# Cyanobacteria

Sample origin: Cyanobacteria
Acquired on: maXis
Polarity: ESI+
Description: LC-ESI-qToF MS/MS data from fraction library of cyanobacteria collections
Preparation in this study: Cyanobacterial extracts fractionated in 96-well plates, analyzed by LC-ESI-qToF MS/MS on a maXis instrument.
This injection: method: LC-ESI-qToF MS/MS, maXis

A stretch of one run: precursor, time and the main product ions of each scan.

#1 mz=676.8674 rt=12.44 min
107.9852  10; 227.0059  13; 260.3014  9; 295.0312  9; 311.0070  8; 321.2411  9; 342.2681  10; 355.3169  8; 378.3937  8; 383.2315  9; 402.0391  8; 405.0125  15; 405.9897  8; 406.4310  8; 439.3102  44; 495.3876  47; 496.3845  13; 551.4584  40; 552.4560  9; 575.6445  10; 576.6343  11; 607.5317  18; 608.5441  13; 640.6014  8; 663.6147  100; 664.6234  17; 665.5722  9; 674.7292  12

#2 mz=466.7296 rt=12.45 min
129.9875  34; 158.9629  44; 189.0830  33; 214.0943  36; 214.2602  58; 221.8024  32; 226.9490  89; 242.2478  33; 242.2863  38; 265.9616  71; 268.9553  30; 329.1207  46; 337.6514  36; 386.2359  40; 396.9857  35; 408.0399  38; 424.1739  33; 451.1967  31; 461.1757  35; 463.2719  30; 463.7732  41; 464.1889  37; 464.2803  100; 465.2290  29

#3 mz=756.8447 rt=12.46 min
135.0496  9; 146.1200  9; 197.9739  7; 226.9526  35; 362.9296  10; 408.3695  10; 424.2640  7; 430.9174  14; 494.5823  8; 566.9006  8; 588.4806  9; 618.5238  8; 619.5247  8; 620.5378  8; 663.4493  9; 685.4365  26; 686.4385  42; 687.4503  13; 711.3840  35; 712.3850  100; 713.3876  52; 717.0098  9; 719.4229  10; 727.5181  19; 753.4135  20; 753.5461  10; 754.4329  13; 754.5319  12

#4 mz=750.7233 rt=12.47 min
226.9494  3; 685.4315  5; 693.3492  5; 695.3490  3; 709.3812  100; 710.3840  54; 711.3810  49; 712.3842  18; 713.3797  5; 746.8447  2

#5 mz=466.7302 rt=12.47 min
102.1248  58; 158.9668  40; 171.0669  42; 177.9749  42; 226.9452  33; 242.2835  100; 249.1528  54; 256.2621  38; 262.8773  56; 265.9604  78; 270.3130  30; 271.1064  56; 329.2501  44; 357.1462  38; 384.0094  44; 385.1801  43; 402.8785  40; 425.2968  38; 427.2853  40; 463.7767  45; 464.3058  40; 464.5246  41; 464.7807  53; 465.1962  41

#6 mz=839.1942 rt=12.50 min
146.1218  8; 158.9641  14; 159.1536  7; 159.9705  8; 160.9637  10; 175.1182  13; 212.9859  9; 226.9507  100; 227.9494  11; 228.9512  9; 252.9076  10; 291.1921  13; 294.9410  15; 362.9286  35; 363.9356  10; 402.9501  10; 422.8911  8; 430.9193  42; 497.2311  8; 498.9028  28; 507.1303  8; 566.8910  56; 585.4395  15; 634.8736  27; 702.8641  38; 770.8461  13; 798.2985  12; 837.5848  12

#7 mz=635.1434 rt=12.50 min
135.0054  11; 158.9631  62; 226.9521  100; 236.1416  10; 254.2797  8; 282.3202  9; 292.9605  9; 294.9399  10; 333.9023  9; 353.2271  9; 362.9274  77; 363.9345  10; 364.9269  9; 417.8689  12; 420.8936  8; 427.8693  9; 430.9162  73; 431.9110  18; 436.4818  10; 482.5259  18; 498.8973  28; 499.8982  9; 522.8762  9; 563.1075  8; 569.4099  8; 570.4977  8; 595.4169  8; 633.4166  24

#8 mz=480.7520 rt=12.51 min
122.0976  66; 146.1389  64; 173.0845  58; 179.9660  63; 206.1247  61; 226.9583  52; 242.2883  66; 246.8620  58; 254.2775  100; 256.2986  61; 257.0732  81; 284.8434  61; 352.8943  82; 370.3601  55; 441.3013  51; 477.4067  46; 479.2363  52

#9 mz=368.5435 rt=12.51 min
114.0892  100; 116.1023  94; 125.0528  77; 128.1087  79; 144.9793  70; 162.0156  87; 171.1969  66; 186.8809  81; 228.2312  92; 253.8895  81; 256.2571  87; 290.2557  91; 302.2077  100; 320.8659  87; 321.2973  81; 329.9363  81; 366.0988  70
